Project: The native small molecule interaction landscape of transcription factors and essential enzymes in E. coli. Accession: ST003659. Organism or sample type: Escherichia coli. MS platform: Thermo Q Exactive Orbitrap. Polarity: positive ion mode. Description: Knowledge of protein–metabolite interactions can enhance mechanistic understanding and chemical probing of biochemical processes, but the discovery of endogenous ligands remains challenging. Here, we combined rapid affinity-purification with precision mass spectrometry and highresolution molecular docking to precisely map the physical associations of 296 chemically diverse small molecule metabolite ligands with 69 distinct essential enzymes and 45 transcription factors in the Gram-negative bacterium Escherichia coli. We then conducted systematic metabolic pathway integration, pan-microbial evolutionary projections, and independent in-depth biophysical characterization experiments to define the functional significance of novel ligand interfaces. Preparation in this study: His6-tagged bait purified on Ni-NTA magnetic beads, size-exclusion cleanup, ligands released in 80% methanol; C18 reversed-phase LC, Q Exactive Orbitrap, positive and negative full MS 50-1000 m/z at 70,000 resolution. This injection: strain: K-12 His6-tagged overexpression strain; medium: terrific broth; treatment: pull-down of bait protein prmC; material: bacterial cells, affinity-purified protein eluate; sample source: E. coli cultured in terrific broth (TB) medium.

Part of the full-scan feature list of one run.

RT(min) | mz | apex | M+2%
1.24 | 515.954 | 1.0e5 | -
1.24 | 265.132 | 1.0e5 | -
1.27 | 128.915 | 2.0e5 | -
1.29 | 353.035 | 1.3e5 | -
1.29 | 239.088 | 1.1e5 | -
1.33 | 235.142 | 1.4e5 | -
1.33 | 396.816 | 1.2e5 | -
1.35 | 203.243 | 1.2e5 | -
1.37 | 222.086 | 1.0e5 | -
1.41 | 290.852 | 2.3e5 | -
1.43 | 118.157 | 2.9e5 | -
1.43 | 224.881 | 2.2e5 | -
1.47 | 469.147 | 1.2e5 | -
1.47 | 141.102 | 1.0e5 | -
1.49 | 301.224 | 3.1e5 | -
1.49 | 403.176 | 2.0e5 | -
1.51 | 180.096 | 2.9e6 | -
1.51 | 257.219 | 8.3e5 | -
1.51 | 297.212 | 3.1e5 | -
1.53 | 118.089 | 2.7e5 | -
1.53 | 265.135 | 1.1e5 | -
1.55 | 120.138 | 1.0e5 | -
1.57 | 184.888 | 3.1e5 | -
1.57 | 265.363 | 1.4e5 | -
1.59 | 363.183 | 1.4e5 | -
1.59 | 235.140 | 1.1e5 | -
1.84 | 568.782 | 1.0e5 | -
1.91 | 250.891 | 1.3e6 | -
1.91 | 356.855 | 4.2e5 | -
1.91 | 334.873 | 2.4e5 | -
1.91 | 418.855 | 1.4e5 | -
1.93 | 290.883 | 8.8e5 | -
1.93 | 396.847 | 2.7e5 | -
1.93 | 224.912 | 1.2e5 | -
1.93 | 368.006 | 1.1e5 | -
1.95 | 302.034 | 1.9e5 | -
1.97 | 144.927 | 4.3e6 | 8
1.97 | 160.901 | 4.6e5 | -
1.97 | 462.819 | 1.4e5 | -
1.97 | 312.891 | 1.1e5 | -
1.97 | 200.893 | 1.1e5 | -
1.99 | 184.919 | 7.8e5 | -
1.99 | 266.865 | 2.1e5 | -
1.99 | 196.070 | 1.8e5 | -
1.99 | 372.829 | 1.2e5 | -
2.04 | 202.083 | 1.6e5 | -
2.06 | 156.078 | 3.2e5 | -
2.06 | 306.857 | 1.9e5 | -
2.08 | 265.134 | 1.4e5 | -
2.23 | 492.403 | 1.8e5 | -
2.31 | 155.154 | 1.1e5 | -
2.33 | 203.247 | 4.1e5 | -
2.36 | 177.055 | 1.8e5 | -
2.38 | 268.256 | 2.0e5 | -
2.38 | 362.194 | 1.4e5 | -
2.46 | 217.047 | 1.1e5 | -
2.51 | 304.096 | 1.5e5 | -
2.55 | 116.962 | 1.1e5 | -
2.57 | 302.100 | 3.0e5 | -
2.57 | 235.332 | 1.1e5 | -
2.70 | 177.055 | 2.2e5 | -
2.70 | 126.127 | 1.0e5 | -
2.72 | 321.167 | 3.0e5 | -
2.72 | 157.988 | 1.2e5 | -
2.74 | 118.090 | 1.1e5 | -
2.81 | 265.248 | 1.6e8 | 1
2.85 | 293.172 | 1.0e5 | -
2.87 | 218.082 | 2.6e5 | -
2.87 | 709.150 | 1.4e5 | -
2.87 | 323.162 | 1.3e5 | -
2.93 | 156.990 | 1.1e5 | -
3.13 | 258.216 | 1.2e5 | -
3.21 | 118.088 | 1.9e5 | -
3.34 | 116.143 | 2.1e5 | -
3.36 | 265.130 | 1.1e5 | -
3.38 | 118.156 | 1.8e5 | -
3.42 | 141.102 | 1.2e5 | -
3.42 | 183.185 | 1.1e5 | -
3.47 | 118.088 | 1.7e5 | -
3.62 | 150.127 | 2.6e5 | -
3.66 | 118.157 | 2.1e5 | -
3.77 | 199.216 | 4.6e5 | -
3.77 | 265.365 | 1.2e5 | -
3.85 | 170.177 | 1.7e5 | -
3.94 | 118.155 | 1.3e5 | -
3.96 | 164.127 | 2.5e5 | -
4.00 | 118.090 | 1.1e5 | -
4.02 | 265.362 | 1.6e5 | -
4.06 | 118.087 | 1.5e5 | -
4.15 | 118.158 | 1.8e5 | -
4.17 | 118.088 | 2.4e5 | -
4.23 | 265.134 | 1.7e5 | -
4.30 | 118.156 | 2.2e5 | -
4.32 | 118.087 | 1.2e5 | -
4.32 | 235.334 | 1.1e5 | -
4.41 | 118.157 | 2.2e5 | -
4.45 | 118.088 | 2.2e5 | -
4.45 | 178.158 | 2.0e5 | -
4.45 | 265.133 | 1.5e5 | -
4.45 | 389.282 | 1.1e5 | -
4.49 | 469.147 | 1.9e5 | -
4.66 | 164.143 | 1.4e5 | -
4.66 | 265.359 | 1.3e5 | -
4.68 | 235.331 | 1.2e5 | -
4.72 | 369.313 | 1.6e5 | -
4.77 | 403.176 | 3.4e5 | -
4.87 | 203.242 | 1.2e5 | -
4.89 | 118.089 | 3.0e5 | -
5.09 | 265.364 | 1.5e5 | -
5.26 | 397.136 | 1.0e5 | -
5.26 | 183.148 | 1.0e5 | -
5.28 | 300.264 | 1.2e5 | -
5.34 | 367.148 | 1.6e5 | -
5.36 | 118.087 | 1.5e5 | -
5.38 | 118.157 | 2.9e5 | -
5.40 | 235.334 | 1.5e5 | -
5.40 | 536.234 | 1.0e5 | -
5.45 | 279.263 | 1.6e5 | -
5.47 | 116.143 | 5.6e6 | -
5.51 | 118.157 | 2.7e5 | -
5.55 | 383.329 | 1.4e5 | -
5.62 | 235.142 | 1.9e5 | -
5.62 | 369.150 | 1.0e5 | -
5.64 | 118.088 | 3.4e5 | -
5.64 | 403.176 | 3.1e5 | -
5.66 | 124.109 | 3.4e5 | -
5.66 | 469.147 | 1.6e5 | -
5.68 | 265.132 | 1.4e5 | -
5.68 | 146.153 | 1.0e5 | -
5.68 | 274.909 | 1.0e5 | -
5.70 | 286.060 | 3.1e5 | -
5.72 | 186.109 | 2.7e5 | -
5.74 | 363.183 | 3.0e5 | -
5.74 | 118.156 | 2.8e5 | -
5.76 | 128.953 | 1.1e6 | -
5.76 | 178.158 | 3.1e5 | -
5.76 | 246.068 | 3.0e5 | -
5.76 | 141.107 | 2.8e5 | -
5.76 | 234.917 | 1.1e5 | -
5.79 | 168.945 | 1.4e5 | -
5.85 | 118.088 | 2.9e5 | -
5.85 | 235.139 | 1.6e5 | -
5.87 | 297.211 | 6.8e5 | -
5.87 | 203.243 | 1.2e5 | -
6.00 | 480.298 | 1.3e5 | -
6.00 | 298.215 | 1.2e5 | -
6.08 | 118.156 | 3.1e5 | -
6.08 | 235.332 | 1.8e5 | -
6.10 | 203.243 | 1.3e5 | -
6.13 | 265.361 | 1.3e5 | -
6.19 | 386.373 | 1.8e5 | -
6.29 | 118.089 | 3.4e5 | -
6.29 | 235.142 | 2.1e5 | -
6.33 | 265.360 | 1.2e5 | -
6.36 | 118.087 | 2.3e5 | -
6.40 | 128.953 | 1.4e5 | -
6.44 | 321.183 | 1.8e6 | -
6.44 | 118.157 | 3.9e5 | -
6.44 | 209.201 | 1.6e5 | -
6.44 | 1067.353 | 1.4e5 | -
6.44 | 265.365 | 1.4e5 | -
6.48 | 265.133 | 1.4e5 | -
6.50 | 180.096 | 2.2e5 | -
6.56 | 425.376 | 1.7e5 | -
6.61 | 458.338 | 1.1e5 | -
6.63 | 235.143 | 2.8e5 | -
6.63 | 363.147 | 2.4e5 | -
6.63 | 267.246 | 1.4e5 | -
6.63 | 123.091 | 1.1e5 | -
6.67 | 367.148 | 4.6e5 | -
6.67 | 366.149 | 2.5e5 | -
6.67 | 265.361 | 1.4e5 | -
6.67 | 403.109 | 1.1e5 | -
6.69 | 364.148 | 3.3e5 | -
6.69 | 235.139 | 2.6e5 | -
6.69 | 235.330 | 2.1e5 | -
6.75 | 365.147 | 3.5e5 | -
6.77 | 425.376 | 2.8e6 | -
6.77 | 441.371 | 6.0e5 | -
6.77 | 192.174 | 1.5e5 | -
6.77 | 203.242 | 1.4e5 | -
6.77 | 265.136 | 1.1e5 | -
6.79 | 651.388 | 3.2e5 | -
6.79 | 550.268 | 2.5e5 | -
6.79 | 534.354 | 2.2e5 | -
6.79 | 667.383 | 1.3e5 | -
6.81 | 105.138 | 1.3e5 | -
6.83 | 363.183 | 1.1e5 | -
6.88 | 116.143 | 2.7e6 | -
6.88 | 361.149 | 2.9e5 | -
6.88 | 658.393 | 1.1e5 | -
6.90 | 118.087 | 4.0e5 | -
6.90 | 578.380 | 4.0e5 | -
6.90 | 164.143 | 1.1e5 | -
6.94 | 235.140 | 3.3e5 | -
6.94 | 369.150 | 2.0e5 | -
6.94 | 265.132 | 1.3e5 | -
6.96 | 117.147 | 2.9e5 | -
6.96 | 622.406 | 2.5e5 | -
6.98 | 319.190 | 2.0e5 | -
6.98 | 365.132 | 1.4e5 | -
7.04 | 118.157 | 5.4e5 | -
7.10 | 118.157 | 6.1e5 | -
7.12 | 117.986 | 1.2e5 | -
7.14 | 118.155 | 3.1e5 | -
7.14 | 203.247 | 2.3e5 | -
7.14 | 329.246 | 1.1e5 | -
7.16 | 343.294 | 1.3e6 | -
7.16 | 460.409 | 8.6e5 | -
7.16 | 444.415 | 4.0e5 | -
7.16 | 468.331 | 1.7e5 | -
7.16 | 561.428 | 1.2e5 | -
7.16 | 403.109 | 1.0e5 | -
7.18 | 186.110 | 1.2e5 | -
7.20 | 203.243 | 1.3e5 | -
7.20 | 265.365 | 1.2e5 | -
7.22 | 1067.411 | 1.0e5 | -
7.24 | 533.397 | 9.1e5 | -
7.24 | 118.088 | 6.0e5 | -
7.24 | 319.167 | 2.0e5 | -
7.24 | 265.133 | 1.3e5 | -
7.24 | 121.130 | 1.0e5 | -
7.26 | 469.403 | 2.5e8 | 3
7.26 | 485.397 | 5.8e7 | 3
7.26 | 501.392 | 1.9e7 | 3
7.26 | 501.407 | 8.3e6 | 6
7.26 | 517.402 | 2.4e6 | -
7.26 | 574.264 | 6.4e5 | -
7.26 | 523.374 | 6.2e5 | -
7.26 | 390.264 | 5.6e5 | -
7.26 | 441.370 | 5.3e5 | -
7.26 | 789.528 | 2.6e5 | -
7.26 | 406.259 | 2.1e5 | -
7.26 | 155.154 | 1.3e5 | -
7.26 | 622.405 | 1.3e5 | -
7.30 | 131.154 | 1.7e5 | -
7.30 | 666.433 | 1.5e5 | -
7.30 | 710.459 | 1.3e5 | -
7.32 | 488.300 | 3.3e6 | -
7.32 | 409.161 | 1.5e6 | -
7.32 | 526.276 | 1.3e6 | -
7.32 | 118.157 | 6.4e5 | -
7.32 | 504.294 | 4.4e5 | -
7.32 | 353.207 | 1.9e5 | -
7.34 | 525.429 | 1.7e6 | -
7.34 | 541.423 | 4.9e5 | -
7.34 | 238.245 | 2.0e5 | -
7.34 | 180.101 | 1.1e5 | -
7.36 | 365.132 | 1.1e5 | -
7.38 | 515.423 | 1.5e7 | 4
7.38 | 531.418 | 3.6e6 | -
7.38 | 547.413 | 1.8e6 | -
7.38 | 569.394 | 2.7e5 | -
7.38 | 644.472 | 2.7e5 | -
7.38 | 141.107 | 2.4e5 | -
7.38 | 688.498 | 2.2e5 | -
7.38 | 842.537 | 1.5e5 | -
7.38 | 293.243 | 1.1e5 | -
7.40 | 483.418 | 4.4e5 | -
7.40 | 164.143 | 1.1e5 | -
7.42 | 513.429 | 1.2e6 | -
7.42 | 235.143 | 4.0e5 | -
7.44 | 297.212 | 2.8e5 | -
7.48 | 118.157 | 6.2e5 | -
7.48 | 180.097 | 1.4e5 | -
7.50 | 477.379 | 1.7e6 | -
7.50 | 493.374 | 4.9e5 | -
7.50 | 557.454 | 4.9e5 | -
7.50 | 235.335 | 3.4e5 | -
7.52 | 450.300 | 2.3e5 | -
7.52 | 541.438 | 1.7e5 | -
7.54 | 488.312 | 2.3e6 | -
7.54 | 532.437 | 8.4e5 | -
7.54 | 583.410 | 8.1e5 | -
7.54 | 504.307 | 7.6e5 | -
7.56 | 529.439 | 6.3e7 | 4
7.56 | 545.433 | 1.6e7 | 6
7.56 | 561.428 | 9.2e6 | 5
7.56 | 497.433 | 3.2e6 | -
7.56 | 371.326 | 4.7e5 | -
7.56 | 548.433 | 2.1e5 | -
7.58 | 516.331 | 4.9e6 | 7
7.58 | 993.227 | 7.2e5 | -
7.58 | 488.441 | 4.2e5 | -
7.58 | 265.132 | 1.1e5 | -
7.60 | 532.326 | 1.1e6 | -
7.60 | 554.307 | 7.7e5 | -
7.60 | 437.192 | 6.6e5 | -
7.60 | 118.156 | 5.6e5 | -
7.60 | 265.363 | 1.2e5 | -
7.60 | 121.130 | 1.1e5 | -
7.62 | 689.533 | 8.0e5 | -
7.62 | 721.522 | 2.6e5 | -
7.62 | 181.131 | 1.1e5 | -
7.64 | 118.088 | 8.0e5 | -
7.68 | 543.454 | 1.4e7 | 5
7.68 | 559.449 | 4.3e6 | 5
7.68 | 575.444 | 3.4e6 | 5
7.68 | 597.426 | 4.4e5 | -
7.70 | 118.151 | 1.5e5 | -
7.72 | 511.449 | 5.0e5 | -
7.74 | 541.460 | 4.0e6 | -
7.74 | 557.454 | 1.4e6 | -
7.74 | 235.335 | 4.7e5 | -
7.74 | 141.102 | 1.6e5 | -
7.76 | 118.156 | 8.1e5 | -
7.76 | 516.332 | 4.4e5 | -
7.76 | 292.180 | 1.4e5 | -
7.76 | 333.205 | 1.2e5 | -
7.78 | 118.225 | 1.4e5 | -
7.80 | 258.223 | 8.8e5 | -
7.82 | 677.536 | 1.7e6 | -
7.82 | 709.526 | 1.1e6 | -
7.82 | 693.531 | 9.9e5 | -
7.82 | 249.253 | 1.0e5 | -
7.84 | 242.283 | 1.1e7 | 2
7.84 | 585.486 | 3.3e6 | -
7.84 | 617.475 | 8.6e5 | -
7.84 | 601.480 | 7.3e5 | -
7.86 | 257.219 | 5.9e6 | -
7.86 | 877.776 | 1.4e5 | -
7.86 | 503.399 | 1.1e5 | -
7.88 | 525.465 | 9.1e5 | -
7.88 | 235.144 | 5.2e5 | -
7.88 | 192.174 | 1.3e5 | -
7.90 | 629.512 | 1.2e6 | -
7.90 | 661.501 | 5.0e5 | -
7.90 | 279.263 | 4.3e5 | -
7.90 | 277.248 | 1.3e5 | -
7.90 | 333.334 | 1.2e5 | -
7.92 | 118.157 | 9.8e5 | -
7.92 | 235.332 | 6.2e5 | -
7.92 | 333.205 | 2.2e5 | -
7.92 | 258.216 | 1.5e5 | -
7.92 | 199.216 | 1.3e5 | -
7.94 | 673.538 | 7.7e5 | -
7.94 | 238.245 | 3.0e5 | -
7.96 | 118.151 | 1.8e5 | -
7.96 | 118.020 | 1.3e5 | -
7.96 | 1377.016 | 1.2e5 | -
7.98 | 332.330 | 4.7e5 | -
7.98 | 523.374 | 2.6e5 | -
7.98 | 203.243 | 1.3e5 | -
8.02 | 606.330 | 5.6e5 | -
8.10 | 516.472 | 3.1e5 | -
8.10 | 1067.359 | 1.1e5 | -
8.12 | 642.398 | 3.8e5 | -
8.14 | 118.156 | 9.8e5 | -
8.14 | 292.180 | 1.6e5 | -
8.14 | 241.230 | 1.2e5 | -
8.22 | 389.282 | 4.6e5 | -
8.24 | 118.088 | 9.7e5 | -
8.24 | 547.413 | 8.2e5 | -
8.24 | 503.400 | 2.2e5 | -
8.24 | 182.190 | 1.3e5 | -
8.26 | 242.283 | 5.0e7 | -
8.26 | 164.143 | 1.4e5 | -
8.26 | 121.130 | 1.2e5 | -
8.28 | 568.477 | 2.8e5 | -
8.30 | 500.370 | 1.9e6 | -
8.30 | 516.365 | 5.9e5 | -
8.30 | 142.159 | 2.8e5 | -
8.30 | 836.607 | 2.5e5 | -
8.30 | 232.086 | 1.9e5 | -
8.32 | 748.555 | 7.2e5 | -
8.32 | 792.581 | 4.9e5 | -
8.32 | 625.553 | 1.7e5 | -
8.34 | 704.529 | 8.1e5 | -
8.34 | 660.503 | 6.3e5 | -
8.34 | 720.523 | 3.9e5 | -
8.34 | 676.497 | 3.7e5 | -
8.34 | 632.471 | 2.9e5 | -
8.34 | 118.259 | 1.5e5 | -
8.36 | 235.335 | 6.0e5 | -
8.36 | 390.285 | 1.5e5 | -
8.36 | 518.406 | 1.4e5 | -
8.38 | 1397.941 | 3.9e5 | -
8.38 | 1368.884 | 3.0e5 | -
8.38 | 1441.961 | 2.3e5 | -
8.40 | 1132.761 | 4.5e6 | -
8.40 | 1176.787 | 2.9e6 | -
8.40 | 1220.813 | 1.9e6 | -
8.40 | 1192.780 | 1.6e6 | 39
8.40 | 1264.839 | 1.6e6 | -
8.40 | 824.577 | 1.4e6 | 15
8.40 | 1265.862 | 1.1e6 | 24
8.40 | 1236.807 | 1.1e6 | 39
8.40 | 1308.865 | 7.8e5 | -
8.40 | 1280.832 | 6.8e5 | 31
8.40 | 840.573 | 5.9e5 | -
8.40 | 1353.916 | 5.6e5 | -
8.40 | 1324.860 | 4.8e5 | -
8.40 | 1352.891 | 4.5e5 | -
8.40 | 1310.899 | 4.4e5 | -
8.42 | 1000.682 | 8.3e6 | 18
8.42 | 956.656 | 8.0e6 | 18
8.42 | 1044.708 | 7.3e6 | 18
8.42 | 912.630 | 6.2e6 | 19
8.42 | 1088.734 | 6.0e6 | -
8.42 | 1016.676 | 3.8e6 | 24
